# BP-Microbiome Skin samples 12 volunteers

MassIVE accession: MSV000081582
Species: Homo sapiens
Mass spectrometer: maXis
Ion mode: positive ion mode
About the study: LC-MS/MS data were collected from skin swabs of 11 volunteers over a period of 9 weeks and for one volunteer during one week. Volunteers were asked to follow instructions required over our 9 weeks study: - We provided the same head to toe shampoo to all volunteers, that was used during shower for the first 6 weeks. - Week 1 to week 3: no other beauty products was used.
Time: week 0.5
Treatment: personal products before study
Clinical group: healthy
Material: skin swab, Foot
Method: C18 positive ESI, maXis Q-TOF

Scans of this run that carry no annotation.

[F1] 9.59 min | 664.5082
115.110 67
116.116 41
135.087 38
161.024 42
168.033 33
173.151 100
212.170 34
214.152 49
233.174 55
241.206 43
243.179 39
244.844 38
250.217 34
267.096 37
269.711 39
272.200 43
278.725 40
284.816 42
299.244 85
308.267 38
314.818 40
327.756 42
327.896 40
330.731 34
341.200 37
349.271 40
356.778 37
357.296 36
367.262 34
426.287 36
488.779 41
603.384 34
656.498 51
658.473 47
658.810 36
658.978 37

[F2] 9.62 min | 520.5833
106.949 8
111.117 12
119.882 13
137.055 13
158.959 18
185.989 11
190.901 35
190.923 10
191.896 12
216.927 8
218.926 10
234.939 10
268.296 15
269.300 12
270.319 13
284.808 9
296.326 27
296.866 14
298.248 8
298.345 10
299.341 9
317.915 10
320.864 9
332.795 13
352.204 10
430.817 9
431.036 7
450.745 13
456.215 12
460.684 11
469.249 6
480.787 9
504.118 14
518.553 14
518.737 4
520.582 100

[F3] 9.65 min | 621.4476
90.975 33
99.113 39
115.109 55
168.036 44
183.904 29
184.887 40
216.916 39
216.969 29
226.949 30
283.264 50
298.860 30
322.972 36
326.867 36
337.096 29
338.341 36
347.004 37
350.900 42
352.839 55
364.206 29
371.787 43
400.736 52
408.844 53
410.744 34
413.371 36
416.874 29
420.894 43
438.760 42
497.374 29
503.065 36
526.687 30
553.860 36
558.525 35
559.502 47
601.496 51
619.449 100
621.439 75

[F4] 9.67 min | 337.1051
115.069 28
208.916 36
235.162 27
265.164 28
319.246 38
328.011 26
337.104 100

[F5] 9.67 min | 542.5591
154.075 55
175.010 57
190.023 56
204.085 62
206.875 61
216.923 68
227.237 62
232.914 56
244.844 31
250.260 58
268.961 37
271.786 55
284.821 71
294.863 45
306.891 61
310.957 36
317.827 54
320.860 32
335.411 56
335.881 44
336.924 43
352.932 46
368.761 48
370.852 31
374.895 63
378.723 75
400.761 60
452.736 54
493.471 46
520.872 43
523.503 40
524.499 56
538.348 52
539.553 50
540.428 100
540.583 36

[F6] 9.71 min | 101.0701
94.309 32
101.070 100

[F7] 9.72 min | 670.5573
83.086 45
115.084 46
115.108 43
133.086 51
167.143 52
173.156 38
175.132 48
200.121 48
210.918 44
243.934 39
248.908 40
270.977 46
272.189 47
281.246 53
282.261 43
299.249 50
301.723 47
302.836 40
320.875 39
337.255 100
337.293 53
342.773 65
355.287 51
356.290 67
388.221 45
423.333 44
431.900 40
436.818 42
501.747 45
533.732 50
618.450 40
618.548 41
635.528 92
635.608 69
648.878 48
670.562 71

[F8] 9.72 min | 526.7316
80.951 43
90.981 26
111.051 23
129.101 41
146.044 29
148.004 36
148.932 23
158.961 33
184.895 31
190.900 50
191.905 42
206.910 33
221.076 39
226.946 100
240.262 35
252.876 23
257.921 20
264.281 32
265.915 21
270.244 24
302.829 29
309.819 33
320.861 23
321.965 32
344.756 28
358.858 23
388.858 33
411.756 33
432.722 40
458.882 28
483.363 21
492.051 23
523.606 93
524.454 29
524.591 36
524.636 31

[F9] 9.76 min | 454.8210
90.979 68
116.045 61
148.937 34
150.935 54
158.965 46
184.895 100
190.896 33
200.968 53
216.919 39
218.930 63
222.880 65
226.946 44
246.100 61
270.863 48
280.810 42
284.832 47
284.916 44
286.835 28
320.875 46
323.820 47
383.765 37
388.861 60
395.008 48
395.375 14
407.865 31
411.309 55
413.270 44
419.086 69
452.381 34
452.525 35
453.304 38

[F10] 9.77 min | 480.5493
90.987 10
105.066 8
120.986 10
183.223 11
184.207 8
184.892 8
213.911 6
217.039 6
217.924 6
218.926 8
226.949 7
242.848 11
242.919 7
243.291 6
250.885 7
253.879 7
256.297 19
263.957 8
270.311 8
271.338 8
284.818 10
299.806 9
302.825 7
342.784 9
342.876 9
344.787 8
344.845 6
346.915 7
370.963 9
385.012 8
396.423 8
410.760 7
437.778 7
450.813 10
478.522 10
480.550 100

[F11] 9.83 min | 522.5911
80.944 16
90.977 19
132.983 15
148.939 15
158.964 15
177.110 22
184.888 15
190.904 18
216.923 40
218.089 15
226.946 13
226.967 16
252.883 15
262.844 18
270.326 16
283.170 17
285.331 16
286.821 14
291.825 16
296.089 17
298.348 30
301.212 14
302.925 14
306.047 19
320.868 15
375.796 16
381.328 43
383.325 15
419.146 15
461.017 14
479.384 15
519.113 21
519.566 18
520.579 100
520.677 14
522.595 79

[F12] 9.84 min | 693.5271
101.098 39
115.111 35
117.090 42
118.095 53
130.026 43
173.156 100
185.130 47
190.025 41
214.155 40
218.922 36
231.190 40
243.160 36
243.183 56
261.202 39
269.713 40
270.207 43
272.183 37
289.236 55
298.739 36
302.812 37
304.899 38
307.258 35
325.240 43
330.246 38
359.756 37
385.814 42
415.315 35
420.879 50
451.935 35
473.858 36
522.709 36
594.663 35
636.773 52
645.446 35
685.013 38
691.905 42

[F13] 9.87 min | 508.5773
90.977 8
133.086 9
158.961 5
164.914 7
184.892 6
186.887 7
188.095 6
200.945 5
218.937 9
226.945 5
242.857 5
253.878 5
254.290 6
256.298 6
256.902 6
257.294 5
260.888 5
264.277 7
268.273 6
270.316 6
273.156 5
282.300 6
284.332 18
298.350 8
306.885 5
324.817 5
337.211 5
426.811 6
436.226 5
476.814 8
488.431 6
489.803 6
494.283 8
505.358 5
506.566 6
508.578 100

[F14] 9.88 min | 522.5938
108.017 9
125.133 10
132.980 7
167.140 9
185.893 11
216.928 23
218.920 12
226.954 13
244.844 8
263.941 8
265.156 12
270.312 25
272.953 10
288.837 11
296.332 8
297.157 12
297.328 7
298.343 13
299.354 9
317.922 11
320.870 9
353.813 10
388.863 7
388.906 9
394.856 14
407.863 11
410.863 8
421.011 12
455.700 11
477.757 12
479.862 11
493.731 10
507.474 8
508.213 11
520.578 100
522.591 87

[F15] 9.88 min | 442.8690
80.933 37
106.945 34
158.966 31
195.977 30
201.043 41
205.077 41
208.896 41
216.926 100
238.864 23
260.884 39
266.897 24
276.042 36
280.865 36
306.892 25
315.964 26
327.186 24
332.062 39
337.880 24
350.839 22
370.828 19
373.010 22
374.828 34
398.828 29
441.313 31

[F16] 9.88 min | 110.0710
108.519 100

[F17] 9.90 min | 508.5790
90.979 5
148.988 6
164.993 5
196.888 4
216.936 5
236.985 4
239.151 5
242.285 6
256.301 5
262.954 4
268.945 6
269.868 4
270.283 5
270.312 5
271.255 4
274.812 5
278.174 5
282.310 6
284.811 4
285.348 5
294.934 4
298.347 6
318.351 4
347.775 5
351.339 6
413.274 4
414.795 4
437.836 5
438.860 4
457.537 4
458.426 5
469.361 5
489.804 4
506.383 4
506.556 5
508.581 100

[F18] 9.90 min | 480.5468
90.973 13
136.077 11
140.062 10
170.963 14
175.948 15
184.882 11
202.892 12
216.917 12
218.917 10
223.064 12
226.951 14
240.281 13
240.854 6
256.287 25
257.304 13
267.135 10
270.314 9
270.986 13
303.143 9
337.117 14
344.878 12
346.985 7
421.106 7
427.112 8
432.983 4
434.813 8
465.364 10
466.519 6
478.058 6
478.540 11
480.552 100

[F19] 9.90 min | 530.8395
90.973 39
158.133 21
158.962 32
159.190 8
184.889 36
191.027 27
200.948 37
226.949 100
228.954 23
269.800 21
280.893 12
296.859 35
303.732 4
350.814 34
362.921 24
364.904 43
365.014 35
400.809 25
402.079 19
461.871 28
465.390 20
465.982 21
487.365 28
505.306 44
515.257 27
516.476 45

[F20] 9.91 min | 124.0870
122.971 6
123.092 13
123.965 11
123.987 9
124.037 8
124.087 100

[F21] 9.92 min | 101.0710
89.164 6
101.072 100

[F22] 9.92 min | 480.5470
99.119 9
101.063 10
110.047 8
120.984 9
140.074 13
141.135 11
141.163 9
174.934 7
216.931 12
218.915 6
240.268 10
242.284 5
256.299 4
267.103 7
270.318 9
276.036 7
297.820 5
302.815 9
342.773 9
344.863 7
349.218 8
404.339 8
470.034 9
477.411 4
478.493 6
478.530 15
480.547 100

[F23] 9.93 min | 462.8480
82.990 38
90.978 100
120.990 41
127.146 41
156.986 50
158.964 84
190.012 29
200.954 29
226.951 92
239.139 36
239.988 29
240.854 54
242.280 43
253.879 10
263.945 50
265.190 50
267.308 43
268.743 27
270.312 92
279.010 29
293.118 44
302.829 33
328.876 49
346.782 35
416.708 5
461.312 24

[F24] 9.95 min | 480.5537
140.064 11
174.939 9
184.890 10
194.924 10
226.954 16
229.150 10
235.266 11
242.288 6
248.172 10
256.289 11
257.295 7
259.036 6
271.314 8
278.889 15
297.813 7
298.358 7
302.877 4
303.254 8
304.096 6
310.834 7
315.135 6
342.869 10
345.890 9
346.863 9
367.831 9
409.839 14
415.844 9
419.171 9
434.797 10
459.768 11
477.445 9
477.750 11
478.228 11
478.541 14
478.819 10
480.552 100

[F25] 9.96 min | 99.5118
74.939 13
79.016 15
86.024 13
88.000 13
88.023 100
88.998 13
96.006 16
96.036 15
97.009 68
97.028 40
98.006 35

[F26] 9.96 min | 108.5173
87.002 13
88.006 14
89.962 17
97.009 16
98.012 100
100.009 16
100.030 14
100.139 4
106.012 6
107.013 16

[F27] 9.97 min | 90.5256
79.017 46
88.022 100
89.023 7

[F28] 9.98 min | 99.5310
79.017 42
82.011 18
87.002 25
88.004 46
88.022 100
88.103 15
89.000 17
91.021 16
96.990 13
97.009 40
97.027 51
98.007 49

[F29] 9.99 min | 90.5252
79.015 41
79.041 6
88.005 20
88.023 100

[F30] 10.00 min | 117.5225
99.944 86
111.972 69
112.978 63
113.959 100

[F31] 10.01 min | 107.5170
86.009 40
86.027 29
87.003 37
88.950 32
88.988 17
90.948 100
94.997 42
95.012 37
96.013 38
97.009 45
99.012 43
100.119 24
